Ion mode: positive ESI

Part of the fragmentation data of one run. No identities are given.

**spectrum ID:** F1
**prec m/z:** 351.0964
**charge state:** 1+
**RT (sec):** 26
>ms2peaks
80.9482; 9
98.9751; 14
100.9909; 5
116.9854; 6
127.0380; 5
136.0618; 100
149.0183; 10
161.0128; 5
164.9209; 26
164.9920; 5
176.0656; 31
179.0229; 22
184.9734; 7
193.9873; 5
197.0347; 4
203.0226; 48
205.0381; 5
221.0343; 38
247.0484; 4
265.0581; 9
311.2994; 4

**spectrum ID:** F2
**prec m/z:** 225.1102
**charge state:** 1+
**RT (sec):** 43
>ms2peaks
56.9654; 4
90.9763; 5
93.0703; 6
97.8820; 4
131.9745; 5
155.9745; 11
156.9756; 11
157.9834; 7
162.0078; 5
165.0548; 7
175.9956; 5
177.9546; 5
178.1225; 6
179.0224; 5
184.9696; 20
185.0120; 5
201.9729; 19
203.0222; 23
207.1394; 8
225.1095; 100

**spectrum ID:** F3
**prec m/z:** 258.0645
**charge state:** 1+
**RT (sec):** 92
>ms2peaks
56.9652; 33
84.9597; 100
91.0905; 4
102.9698; 28
104.1069; 24
120.9806; 21
124.9521; 10
129.0213; 6
140.0681; 91
147.0327; 32
165.0424; 6
171.0323; 12
189.0435; 98
197.0092; 6
199.0277; 5
207.0536; 76
211.0873; 8
216.9497; 6
217.0382; 71
225.0643; 10
234.9583; 9
235.0491; 67

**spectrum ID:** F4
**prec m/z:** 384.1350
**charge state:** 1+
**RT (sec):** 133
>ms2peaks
191.0486; 18
192.0565; 41
212.1047; 11
281.0711; 8
297.0660; 100
298.0682; 9
310.0970; 7
325.1206; 5
384.1351; 10

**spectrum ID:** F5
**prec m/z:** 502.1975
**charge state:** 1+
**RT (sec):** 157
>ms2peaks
208.1878; 5
399.1353; 32
415.1302; 100
502.1962; 11

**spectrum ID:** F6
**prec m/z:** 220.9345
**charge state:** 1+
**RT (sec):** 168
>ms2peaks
90.9766; 100
174.9851; 9
175.0282; 18
193.0381; 11

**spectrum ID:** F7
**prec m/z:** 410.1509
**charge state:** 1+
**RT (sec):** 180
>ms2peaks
82.9451; 4
185.0985; 14
191.0489; 19
192.0565; 30
202.1059; 5
238.1198; 4
307.0854; 5
323.0827; 100
366.2000; 6

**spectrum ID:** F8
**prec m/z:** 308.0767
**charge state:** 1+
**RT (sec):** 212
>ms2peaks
59.0497; 9
124.9521; 100
142.9626; 91
177.1799; 5
223.0657; 7
225.0412; 47
285.0627; 21

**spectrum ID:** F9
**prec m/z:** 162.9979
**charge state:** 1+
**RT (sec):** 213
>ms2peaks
80.9451; 14
84.9597; 26
98.9556; 4
100.0241; 6
102.9703; 8
105.0333; 5
116.9661; 42
117.0544; 6
120.9807; 5
139.9821; 100
140.0299; 27
140.9826; 4

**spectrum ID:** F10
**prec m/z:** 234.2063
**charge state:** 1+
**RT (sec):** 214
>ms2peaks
58.9609; 10
69.8992; 6
74.0437; 5
84.9597; 63
88.0220; 7
94.8971; 6
99.9871; 39
102.9699; 9
113.9641; 13
117.9978; 28
118.0861; 9
131.9745; 7
136.0088; 8
152.9471; 10
170.9586; 9
186.1858; 35
206.9807; 8
210.9511; 100
224.9408; 6
228.9612; 46
234.2067; 97

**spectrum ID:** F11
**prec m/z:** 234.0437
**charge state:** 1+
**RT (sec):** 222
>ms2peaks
56.9653; 9
84.9599; 12
109.1014; 7
193.0177; 7
210.9505; 13
211.0277; 100
229.0383; 50

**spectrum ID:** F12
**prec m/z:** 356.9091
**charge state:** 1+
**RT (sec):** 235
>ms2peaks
90.9766; 100
220.9346; 56
288.9229; 21

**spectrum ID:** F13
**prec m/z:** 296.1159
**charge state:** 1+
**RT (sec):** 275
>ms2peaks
84.9597; 20
158.9276; 9
176.9387; 15
186.9224; 8
194.9488; 5
204.9332; 24
214.9166; 13
222.9433; 13
227.0589; 7
232.9281; 100
245.0693; 8
250.9385; 68
273.1005; 38
291.1115; 14

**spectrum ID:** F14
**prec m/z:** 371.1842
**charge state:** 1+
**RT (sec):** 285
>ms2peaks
90.9768; 22
98.8604; 6
232.9290; 6
313.1399; 38
371.1834; 100

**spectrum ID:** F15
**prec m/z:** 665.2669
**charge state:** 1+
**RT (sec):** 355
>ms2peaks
124.9374; 5
214.9891; 7
286.9897; 91
485.2036; 100
486.2069; 16
665.2645; 6

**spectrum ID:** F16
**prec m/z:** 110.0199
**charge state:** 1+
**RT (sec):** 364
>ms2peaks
77.9989; 5
87.0041; 100
88.0042; 5
96.0093; 14
97.0094; 4

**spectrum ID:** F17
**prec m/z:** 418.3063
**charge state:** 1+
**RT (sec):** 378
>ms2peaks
90.0550; 25
132.0768; 100
418.3065; 20

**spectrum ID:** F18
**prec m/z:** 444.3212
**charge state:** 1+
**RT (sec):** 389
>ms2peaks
90.0549; 25
132.0766; 100
444.3223; 23

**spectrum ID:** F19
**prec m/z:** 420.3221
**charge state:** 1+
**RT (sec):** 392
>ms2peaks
90.0550; 25
114.0662; 4
132.0768; 100
420.3221; 27

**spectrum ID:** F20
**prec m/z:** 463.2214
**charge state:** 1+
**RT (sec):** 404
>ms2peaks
176.9925; 29
463.2220; 100

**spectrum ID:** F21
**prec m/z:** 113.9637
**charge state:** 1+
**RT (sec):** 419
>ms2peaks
71.0294; 100
72.9374; 7
80.0345; 32
91.0009; 5
99.0062; 5

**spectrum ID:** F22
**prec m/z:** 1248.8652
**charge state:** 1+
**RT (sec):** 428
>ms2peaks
81.0700; 4
86.0965; 61
95.0858; 4
146.9817; 100
184.0732; 4
313.2732; 5
621.4885; 24
804.5430; 5

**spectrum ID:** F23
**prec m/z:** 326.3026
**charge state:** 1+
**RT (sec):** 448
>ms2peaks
60.0561; 42
62.0605; 100
69.0702; 4
81.0700; 4
83.0855; 4
95.0855; 4
309.2770; 6

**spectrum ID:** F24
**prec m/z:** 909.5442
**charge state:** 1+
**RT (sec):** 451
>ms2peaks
79.0545; 4
86.0966; 12
104.1070; 5
146.9815; 15
184.0732; 5
203.0514; 4
283.0184; 100
305.9807; 7
463.2197; 4

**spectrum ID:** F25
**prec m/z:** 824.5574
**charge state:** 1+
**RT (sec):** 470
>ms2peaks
86.0964; 58
146.9821; 22
162.9561; 33
184.0733; 100
185.0769; 5
765.4839; 4

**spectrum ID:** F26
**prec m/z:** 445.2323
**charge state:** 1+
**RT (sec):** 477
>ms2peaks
373.2116; 100
374.2144; 12
445.2325; 68

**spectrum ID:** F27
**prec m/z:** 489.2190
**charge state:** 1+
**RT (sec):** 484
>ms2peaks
84.0788; 5
99.0871; 4
277.8007; 5
283.2332; 5
298.2212; 5
349.2109; 60
383.3301; 5
415.1984; 6
421.2321; 100
422.2363; 19

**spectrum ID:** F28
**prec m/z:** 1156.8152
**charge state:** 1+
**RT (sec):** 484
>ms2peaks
67.0544; 5
81.0700; 4
86.0965; 43
146.9818; 100
184.0735; 19
597.4819; 18
780.5477; 11

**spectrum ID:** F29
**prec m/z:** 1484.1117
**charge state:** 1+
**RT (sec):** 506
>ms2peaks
71.0731; 6
86.0964; 100
95.0483; 5
146.9816; 96
184.0734; 82
198.0891; 10
217.1670; 4
406.6954; 4
542.4897; 30
543.4995; 9
597.4874; 6
666.4829; 9
725.5599; 6
777.0687; 5
1432.0739; 7
